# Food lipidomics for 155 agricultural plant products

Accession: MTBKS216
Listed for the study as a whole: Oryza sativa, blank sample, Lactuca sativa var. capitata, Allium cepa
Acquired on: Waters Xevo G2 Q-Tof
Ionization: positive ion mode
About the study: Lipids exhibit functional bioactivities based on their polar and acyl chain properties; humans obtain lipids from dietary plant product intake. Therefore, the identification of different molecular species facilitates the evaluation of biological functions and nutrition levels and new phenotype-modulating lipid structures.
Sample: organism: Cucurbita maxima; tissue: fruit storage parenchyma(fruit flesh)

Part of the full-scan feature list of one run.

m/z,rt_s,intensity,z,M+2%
979.7070,348,1.2e3,-,-
605.4918,348,1.1e3,-,-
903.5584,348,8.8e2,-,-
937.7496,348,7.3e2,-,-
856.6602,348,6.9e2,-,-
810.6140,348,6.0e2,-,-
759.5779,348,5.8e2,-,-
892.7277,348,4.3e2,-,-
846.6190,348,4.0e2,-,-
897.7632,348,3.1e2,-,-
553.4361,348,2.8e2,-,-
887.5741,349,1.3e3,-,-
906.7059,349,9.2e2,-,-
493.3814,349,4.0e2,-,-
949.7090,349,3.1e2,-,-
279.1554,349,2.8e2,-,-
867.7033,349,1.4e3,1,-
894.7161,349,1.1e3,-,-
870.6898,349,9.7e2,1,-
923.7616,349,8.0e2,-,-
655.5704,349,7.1e2,-,-
1026.7788,349,6.9e2,-,-
876.7329,349,5.3e2,-,-
529.4641,349,5.1e2,-,-
940.7689,349,4.3e2,-,-
874.6788,349,4.2e2,-,-
778.6615,349,1.3e3,1,-
768.6688,349,1.1e3,-,-
955.7522,349,9.8e2,-,-
816.6657,349,8.8e2,-,-
654.5741,349,8.6e2,-,-
935.7239,349,6.7e2,-,-
980.7211,349,6.6e2,-,-
741.6385,349,6.2e2,-,-
1000.7797,349,6.1e2,-,-
976.7784,349,4.3e2,-,-
940.7577,349,4.2e2,-,-
844.6743,350,7.7e2,-,-
824.6228,350,6.4e2,-,-
933.7677,350,5.8e2,-,-
931.6962,350,4.9e2,-,-
1032.8173,350,4.6e2,-,-
899.7210,350,4.6e2,-,-
962.7842,350,1.4e3,-,-
903.5751,350,9.9e2,-,-
916.7581,350,7.2e2,-,-
966.7442,350,7.2e2,-,-
989.8066,350,7.1e2,-,-
781.5647,350,6.2e2,-,-
796.6374,350,5.3e2,-,-
882.7431,350,3.4e2,-,-
893.7332,351,1.6e3,-,-
954.7550,351,1.3e3,-,-
761.5802,351,1.1e3,-,-
986.7880,351,8.7e2,-,-
956.7882,351,7.8e2,-,-
190.9553,351,6.6e2,-,-
749.6171,351,5.1e2,-,-
984.7475,351,3.9e2,-,-
784.5860,351,1.5e3,-,-
690.5034,351,9.8e2,-,-
886.7105,351,9.8e2,-,-
828.6532,351,7.0e2,-,-
341.3050,351,6.2e2,-,-
934.7399,351,6.1e2,-,-
922.7982,351,5.4e2,-,-
575.5096,351,5.2e2,-,-
887.7253,351,4.7e2,-,-
932.7209,352,7.4e2,-,-
684.6335,352,6.8e2,1,-
805.6254,352,5.5e2,-,-
937.7673,352,4.9e2,-,-
786.6377,352,1.2e3,-,-
966.7709,352,7.9e2,-,-
749.6304,352,7.0e2,-,-
896.7414,352,5.4e2,-,-
936.7799,352,5.3e2,-,-
816.6074,352,5.2e2,-,-
1003.7823,352,3.5e2,-,-
885.7244,352,1.4e3,-,-
985.7889,352,1.1e3,-,-
959.7819,352,7.3e2,-,-
339.2890,352,6.4e2,-,-
785.5908,352,6.1e2,-,-
689.5038,352,6.0e2,-,-
623.5581,352,5.6e2,-,-
693.4456,352,5.1e2,-,-
915.7413,352,3.6e2,-,-
787.5983,353,1.5e3,-,-
950.7439,353,1.4e3,-,-
758.2142,353,9.2e2,-,-
759.2295,353,7.4e2,-,-
807.7044,353,5.9e2,-,-
760.2238,353,5.8e2,-,-
960.7657,353,5.7e2,-,-
870.6747,353,1.3e3,-,-
933.7310,353,1.1e3,-,-
761.5976,353,1.0e3,1,-
922.7581,353,8.5e2,-,-
780.5496,353,6.6e2,-,-
907.7052,353,6.6e2,-,-
874.7241,353,6.0e2,-,-
958.7808,353,5.5e2,-,-
689.4813,353,5.2e2,-,-
551.4308,353,4.2e2,-,-
1023.8036,353,4.0e2,-,-
791.6696,353,3.2e2,-,-
949.7960,354,1.4e3,-,-
795.6192,354,1.3e3,-,-
933.7101,354,7.9e2,-,-
822.6869,354,7.5e2,-,-
338.3324,354,6.3e2,-,-
978.7923,354,5.5e2,-,-
826.6936,354,5.1e2,-,-
937.7533,354,4.7e2,-,-
973.7881,354,4.6e2,-,-
642.5983,354,3.5e2,-,-
977.7874,354,3.2e2,-,-
886.6964,355,1.2e3,-,-
883.7129,355,9.4e2,-,-
807.6676,355,7.0e2,-,-
848.6878,355,5.7e2,-,-
710.4603,355,5.7e2,-,-
1194.8654,355,3.2e2,-,-
837.7137,355,8.3e2,-,-
425.2921,355,6.9e2,-,-
895.7218,355,4.6e2,-,-
940.7393,355,4.5e2,-,-
923.7401,355,3.4e2,-,-
788.6344,355,3.3e2,-,-
842.6736,356,9.9e2,-,-
972.7775,356,9.4e2,-,-
1046.7909,356,8.1e2,-,-
756.5641,356,7.7e2,-,-
837.6764,356,7.0e2,-,-
874.6865,356,6.7e2,-,-
925.7718,356,5.4e2,-,-
952.7578,356,4.9e2,-,-
953.7471,356,4.8e2,-,-
1030.7998,356,4.3e2,-,-
890.7432,356,4.1e2,-,-
848.7257,356,3.8e2,-,-
859.7007,356,1.4e3,-,-
936.7544,356,1.2e3,-,-
842.6615,356,1.2e3,-,-
981.7661,356,1.1e3,-,-
712.4891,356,7.4e2,-,-
863.6668,356,5.3e2,-,-
965.7812,356,5.3e2,-,-
982.7575,356,2.8e2,-,-
951.7928,357,9.5e2,-,-
997.7955,357,9.0e2,-,-
898.7193,357,7.7e2,-,-
982.7856,357,5.1e2,-,-
875.7191,357,3.8e2,-,-
951.7329,357,3.4e2,-,-
841.6403,357,3.0e2,-,-
969.7903,358,1.3e3,-,-
818.7134,358,9.8e2,-,-
690.5145,358,9.6e2,-,-
971.7658,358,9.2e2,-,-
870.7263,358,5.6e2,-,-
796.6226,358,4.8e2,-,-
817.6789,358,4.8e2,-,-
718.5312,358,2.9e2,-,-
840.6498,359,1.6e3,-,-
945.7745,359,1.5e3,-,-
980.7630,359,1.4e3,-,-
391.2809,359,1.3e3,-,-
839.6763,359,1.2e3,-,-
782.5668,359,8.1e2,-,-
493.3910,359,7.7e2,-,-
667.6223,359,4.2e2,-,-
923.7811,359,4.0e2,-,-
167.0334,359,3.9e2,-,-
860.6982,360,1.5e3,-,-
1002.7603,360,1.4e3,-,-
852.7257,360,9.2e2,-,-
870.6918,360,5.2e2,-,-
788.6077,360,4.7e2,-,-
689.5159,360,4.3e2,-,-
955.7498,360,4.1e2,-,-
1004.7210,360,1.2e3,1,-
950.8076,360,1.0e3,-,-
962.7856,360,1.0e3,-,-
788.5921,360,7.9e2,-,-
956.7484,360,6.1e2,-,-
970.8109,361,8.6e2,-,-
976.8059,361,5.2e2,-,-
129.1024,361,4.1e2,-,-
964.7814,361,4.1e2,-,-
1006.8013,361,3.8e2,-,-
279.1591,361,3.0e2,-,-
1000.7795,361,3.0e2,-,-
835.6632,361,8.1e2,-,-
963.7663,361,7.7e2,-,-
1002.8035,361,7.7e2,-,-
837.6493,361,5.6e2,-,-
1030.8300,361,4.9e2,1,-
948.6995,361,3.5e2,-,-
